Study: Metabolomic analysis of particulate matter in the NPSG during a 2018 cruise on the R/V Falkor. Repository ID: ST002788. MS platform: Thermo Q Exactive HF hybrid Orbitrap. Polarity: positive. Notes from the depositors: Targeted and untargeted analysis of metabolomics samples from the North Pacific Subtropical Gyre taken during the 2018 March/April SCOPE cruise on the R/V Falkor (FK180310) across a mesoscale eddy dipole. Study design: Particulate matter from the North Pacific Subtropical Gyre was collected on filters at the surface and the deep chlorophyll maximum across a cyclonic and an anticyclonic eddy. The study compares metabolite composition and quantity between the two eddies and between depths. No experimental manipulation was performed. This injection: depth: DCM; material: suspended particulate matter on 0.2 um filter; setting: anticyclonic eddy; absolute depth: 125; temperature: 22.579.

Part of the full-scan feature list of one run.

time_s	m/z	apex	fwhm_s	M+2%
873	183.113	3.5e4	37	-
873	240.123	2.9e4	7	-
873	159.117	3.8e4	41	-
873	216.123	3.1e4	70	-
873	271.190	3.0e4	9	-
874	199.181	3.2e4	51	-
874	143.004	2.9e4	26	-
875	84.045	2.9e4	24	-
875	167.013	2.7e4	14	-
876	173.993	3.5e4	17	-
876	340.960	2.9e4	11	-
877	116.071	1.0e5	452	-
877	243.159	4.0e4	14	-
877	153.033	3.6e4	70	-
877	192.102	3.4e4	7	-
877	220.155	3.2e4	31	-
877	218.102	3.1e4	10	-
877	273.170	2.8e4	7	-
878	167.068	3.5e4	22	-
878	317.160	3.0e4	20	-
879	93.041	3.2e4	10	-
881	126.041	9.5e4	404	-
881	227.091	2.7e4	7	-
881	346.186	2.7e4	7	-
883	101.071	1.9e5	4	-
883	325.201	4.2e4	85	-
883	117.103	4.0e4	20	-
883	284.295	3.5e4	6	-
883	225.980	3.4e4	19	-
883	89.060	3.0e4	7	-
883	88.040	2.8e4	7	-
883	111.067	2.4e4	9	-
884	174.113	6.0e4	310	-
884	249.185	3.5e4	29	-
884	285.133	3.1e4	22	-
884	157.122	3.0e4	12	-
884	159.117	3.0e4	9	-
884	304.212	2.9e4	14	-
884	188.092	2.8e4	21	-
885	110.069	3.1e4	19	-
885	275.149	3.1e4	13	-
885	422.239	2.9e4	7	-
885	331.175	2.7e4	10	-
886	314.998	3.9e4	20	-
886	410.239	3.3e4	34	-
886	145.086	2.5e4	10	-
888	221.117	3.4e4	7	-
889	286.165	2.9e4	5	-
889	260.988	2.7e4	9	-
890	130.159	4.5e4	386	-
890	335.189	3.5e4	7	-
890	186.944	2.7e4	9	-
891	75.100	3.2e4	8	-
893	160.013	2.9e4	22	-
893	132.066	2.7e4	7	-
894	94.546	1.8e5	23	-
895	101.071	1.6e5	4	-
895	313.144	3.9e4	264	-
895	152.082	3.5e4	73	-
895	167.067	2.9e4	6	-
895	260.186	2.9e4	9	-
895	153.102	2.8e4	19	-
895	240.957	2.7e4	18	-
896	406.244	4.5e4	209	-
896	284.295	2.8e4	21	-
896	169.159	2.8e4	7	-
896	126.092	2.6e4	9	-
897	285.133	3.0e4	12	-
897	183.113	2.9e4	9	-
897	161.133	2.7e4	12	-
897	107.050	2.6e4	13	-
898	327.180	3.6e4	15	-
898	102.128	3.3e4	23	-
898	85.029	3.2e4	19	-
898	143.067	3.1e4	21	-
898	228.159	2.9e4	9	-
899	71.050	3.3e4	21	-
900	308.207	3.8e4	17	-
900	98.097	2.8e4	15	-
900	422.239	2.7e4	10	-
901	138.099	3.0e4	7	-
901	273.170	3.0e4	23	-
902	336.326	3.3e4	10	-
905	299.981	3.4e4	29	-
906	157.122	3.2e4	9	-
906	110.069	3.0e4	6	-
907	167.067	3.3e4	7	-
907	295.191	3.0e4	21	-
908	214.144	3.3e4	11	-
908	278.212	3.2e4	38	-
908	271.190	3.0e4	14	-
909	335.189	3.0e4	19	-
910	168.044	7.1e4	368	-
910	125.020	4.0e4	53	-
910	142.123	3.7e4	66	-
910	378.249	2.9e4	29	-
910	145.086	2.8e4	8	-
910	226.144	2.6e4	8	-
911	140.997	3.7e4	21	-
911	117.103	3.3e4	22	-
911	226.107	2.6e4	14	-
912	222.149	3.5e4	43	-
912	357.191	3.3e4	23	-
912	408.259	3.3e4	61	-
912	346.186	2.6e4	8	-
913	253.180	3.8e4	63	-
913	192.102	2.8e4	8	-
914	94.547	1.1e5	21	-
915	75.100	3.5e4	27	-
915	290.269	3.1e4	15	-
915	450.270	3.1e4	9	-
915	190.957	3.1e4	13	-
915	221.117	3.0e4	25	-
915	220.154	2.9e4	31	-
915	88.051	2.5e4	11	-
915	127.112	5.6e4	373	-
915	313.165	3.9e4	116	-
915	110.105	3.3e4	55	-
915	237.112	3.2e4	8	-
915	126.092	3.1e4	18	-
915	89.060	2.9e4	13	-
915	221.154	2.8e4	10	-
915	272.186	2.8e4	11	-
916	128.107	2.9e4	11	-
916	88.040	2.8e4	20	-
917	175.112	3.5e4	162	-
917	308.207	3.2e4	23	-
917	152.036	2.7e4	7	-
918	93.022	3.2e4	34	-
918	285.133	2.9e4	7	-
919	124.038	8.9e4	399	-
919	119.069	4.2e4	363	-
919	251.164	3.6e4	14	-
919	304.212	3.4e4	22	-
919	98.097	3.0e4	9	-
919	188.092	2.7e4	7	-
920	167.047	6.9e4	260	-
920	90.056	3.8e4	79	-
920	336.326	3.3e4	9	-
920	418.243	3.3e4	22	-
920	159.117	3.0e4	22	-
921	281.936	4.6e4	118	-
921	337.205	4.4e4	46	-
921	83.086	3.2e4	69	-
922	84.045	2.9e4	11	-
922	132.066	2.6e4	19	-
923	284.295	3.7e4	14	-
923	103.051	3.3e4	23	-
923	295.191	3.1e4	15	-
923	153.102	2.5e4	10	-
925	196.097	3.4e4	134	-
925	299.185	3.4e4	26	-
925	257.921	2.7e4	20	-
928	111.067	2.9e4	7	-
929	360.202	3.7e4	111	-
929	199.181	3.2e4	24	-
929	222.149	3.1e4	21	-
929	140.107	2.5e4	11	-
930	196.133	3.4e4	77	-
930	236.149	3.4e4	20	-
930	410.239	3.1e4	36	-
930	161.133	2.8e4	9	-
930	72.045	2.5e4	6	-
931	382.244	4.9e4	281	-
931	93.022	3.4e4	38	-
931	408.259	3.0e4	40	-
931	183.113	2.8e4	6	-
931	192.102	2.7e4	13	-
931	179.997	2.6e4	11	-
931	192.062	2.6e4	12	-
932	107.050	3.0e4	20	-
933	221.117	2.8e4	8	-
935	94.546	1.6e5	50	-
936	159.117	3.1e4	7	-
936	284.295	3.0e4	8	-
936	130.050	2.9e4	6	-
936	137.133	2.9e4	15	-
937	287.149	3.5e4	106	-
937	103.051	2.7e4	7	-
937	226.108	2.7e4	14	-
937	226.144	2.6e4	13	-
938	71.050	2.9e4	11	-
940	418.244	3.1e4	14	-
940	104.908	3.0e4	32	-
940	299.981	2.8e4	8	-
940	88.040	2.6e4	11	-
941	167.068	3.4e4	15	-
941	243.159	3.3e4	5	-
941	272.149	3.3e4	39	-
941	202.108	3.1e4	8	-
941	218.103	3.0e4	24	-
942	253.180	3.6e4	29	-
942	138.055	3.1e4	42	-
942	157.122	3.0e4	16	-
942	251.164	2.9e4	20	-
943	140.021	8.2e4	400	-
943	335.189	2.9e4	27	-
943	346.186	2.7e4	11	-
943	225.021	1.7e5	329	-
943	221.117	3.1e4	13	-
943	156.983	3.0e4	17	-
943	88.051	2.8e4	17	-
944	170.068	1.0e5	21	-
944	324.202	1.0e5	286	-
944	165.051	5.9e4	402	-
944	200.042	4.8e4	286	-
944	314.998	4.5e4	235	-
944	227.212	4.5e4	164	-
944	279.159	4.3e4	100	-
944	240.998	4.0e4	9	-
944	332.170	4.0e4	68	-
944	336.326	3.8e4	47	-
944	244.118	3.6e4	6	-
944	249.185	3.6e4	74	-
944	318.155	3.5e4	26	-
944	278.212	3.5e4	21	-
944	142.086	3.4e4	6	-
944	165.114	3.3e4	59	-
944	228.232	3.1e4	13	-
944	304.212	3.1e4	21	-
944	192.102	3.0e4	6	-
944	360.238	3.0e4	21	-
944	199.181	2.9e4	7	-
944	142.002	2.8e4	19	-
944	152.036	2.8e4	14	-
945	247.166	3.5e4	86	-
945	160.097	3.5e4	108	-
945	161.133	3.4e4	6	-
945	192.138	3.1e4	8	-
945	138.100	3.0e4	34	-
945	117.103	2.9e4	6	-
945	228.160	2.8e4	19	-
946	243.207	3.3e4	59	-
948	152.128	3.0e4	27	-
950	105.066	3.1e4	10	-
951	154.123	3.4e4	53	-
951	114.055	3.2e4	23	-
951	140.107	3.0e4	10	-
951	216.123	3.0e4	41	-
951	107.050	2.7e4	10	-
952	356.280	2.7e4	6	-
953	220.118	4.6e4	292	-
953	143.055	3.5e4	100	-
953	126.092	3.4e4	30	-
953	88.040	2.9e4	8	-
953	140.079	2.9e4	25	-
953	227.091	2.9e4	25	-
953	99.532	2.5e4	6	-
954	137.133	3.0e4	12	-
954	360.238	3.0e4	23	-
954	330.191	2.5e4	8	-
955	284.295	3.1e4	9	-
955	122.105	2.9e4	15	-
955	71.050	2.9e4	16	-
956	226.107	3.2e4	16	-
956	290.269	3.1e4	6	-
956	418.244	3.1e4	5	-
956	331.175	3.0e4	10	-
956	145.086	2.6e4	13	-
956	352.233	4.8e4	290	-
956	152.036	3.5e4	11	-
956	295.191	3.1e4	20	-
959	165.064	3.2e4	8	-
960	233.981	3.5e4	7	-
960	187.144	3.4e4	44	-
960	75.100	3.3e4	32	-
960	199.181	3.2e4	13	-
960	337.205	2.9e4	31	-
961	199.042	1.7e5	332	-
961	166.071	6.5e4	228	-
961	128.107	2.9e4	14	-
962	357.099	4.7e4	298	-
962	394.244	4.4e4	291	-
962	218.102	2.7e4	12	-
962	225.123	2.7e4	15	-
963	240.022	7.0e4	233	-
963	152.128	3.2e4	26	-
963	142.002	2.7e4	10	-
964	139.087	3.4e4	30	-
964	100.040	2.8e4	7	-
965	260.001	2.8e4	16	-
966	142.123	3.7e4	17	-
966	390.249	2.8e4	16	-
967	325.202	2.9e4	6	-
967	376.197	2.9e4	13	-
968	159.117	2.7e4	9	-
969	228.232	3.0e4	17	-
969	157.122	2.9e4	8	-
969	289.165	2.4e4	9	-
969	418.243	3.4e4	19	-
969	222.149	3.2e4	18	-
969	192.102	3.0e4	44	-
969	137.133	3.0e4	7	-
969	272.149	2.9e4	34	-
969	152.036	2.7e4	17	-
970	182.032	2.0e5	346	-
970	71.050	3.2e4	6	-
970	251.164	3.0e4	34	-
971	220.154	2.8e4	12	-
971	169.159	2.5e4	9	-
972	89.060	3.1e4	20	-
973	101.071	1.9e5	4	-
973	126.103	1.5e5	5	-
973	103.087	1.3e5	4	-
973	131.118	9.5e4	421	-
973	105.066	4.2e4	22	-
974	308.207	3.3e4	70	-
975	165.064	3.1e4	15	-
977	327.180	3.2e4	18	-
977	284.003	2.6e4	5	-
978	284.295	3.7e4	44	-
979	95.050	9.0e4	115	-
979	172.133	6.0e4	500	-
979	171.959	3.2e4	13	-
979	410.239	3.2e4	15	-
979	142.086	2.7e4	7	-
979	128.107	2.7e4	15	-
979	216.123	2.6e4	7	-
979	318.155	2.6e4	7	-
980	214.144	3.0e4	6	-
980	272.186	3.0e4	10	-
981	299.185	2.6e4	6	-
982	224.128	3.5e4	20	-
982	331.175	3.0e4	13	-
982	207.138	3.0e4	62	-
982	357.191	2.6e4	11	-
983	304.212	3.4e4	51	-
983	335.189	3.4e4	22	-
983	142.002	2.8e4	7	-
984	108.081	3.6e4	83	-
984	110.105	2.7e4	22	-
985	147.113	4.5e4	43	-
985	242.139	3.4e4	64	-
985	202.108	2.9e4	33	-
985	390.212	2.8e4	31	-
986	169.050	1.2e5	371	-
986	98.097	2.9e4	8	-
986	218.102	2.6e4	6	-
986	130.933	2.6e4	8	-
986	360.238	2.6e4	7	-
987	83.086	3.4e4	30	-
987	318.155	3.1e4	6	-
987	132.066	3.1e4	8	-
987	88.040	2.8e4	21	-
987	105.066	2.6e4	5	-
988	297.050	5.6e4	172	-
988	107.050	3.2e4	30	-
988	243.207	2.8e4	6	-
988	145.086	2.6e4	18	-
989	191.107	3.6e4	30	-
989	390.249	3.2e4	11	-
989	102.128	2.9e4	14	-
990	167.154	3.4e4	26	-
990	290.269	2.9e4	9	-
991	162.929	3.1e4	9	-
991	410.239	3.1e4	10	-
991	111.067	2.8e4	8	-
991	237.954	2.8e4	22	-
992	253.180	3.4e4	39	-
992	233.981	3.2e4	25	-
992	147.081	2.8e4	47	-
993	97.040	4.3e4	369	-
993	336.326	3.5e4	15	-
993	216.123	3.2e4	27	-
994	295.190	2.8e4	23	-
995	275.149	2.8e4	31	-
995	152.128	2.7e4	7	-
996	227.018	5.2e4	298	-
996	96.089	3.3e4	46	-
996	278.212	3.3e4	90	-
996	125.020	3.1e4	57	-
996	227.212	4.4e4	92	-
996	214.144	3.3e4	20	-
997	374.217	3.9e4	88	-
997	337.205	3.3e4	11	-
997	418.243	2.8e4	30	-
998	75.100	3.5e4	54	-
999	223.945	3.4e4	9	-
999	154.123	2.8e4	20	-
999	83.536	2.5e4	8	-
999	98.097	2.5e4	17	-
1000	360.238	3.4e4	13	-
1000	325.202	3.0e4	16	-
1000	296.259	2.5e4	11	-
1002	331.175	2.6e4	10	-
1003	264.181	2.9e4	6	-
1003	271.191	2.4e4	6	-
1004	251.164	2.8e4	18	-
1004	120.033	2.7e4	9	-
1005	143.055	3.5e4	70	-
1005	284.988	3.3e4	8	-
1005	267.977	3.0e4	12	-
1005	152.036	2.9e4	10	-
1005	222.149	2.8e4	10	-
1006	269.011	8.9e4	317	-
1009	183.029	2.2e5	325	-
1009	113.071	2.1e5	4	-
1009	127.087	1.9e5	4	-
1009	126.066	1.9e5	4	-
1009	112.087	1.8e5	7	-
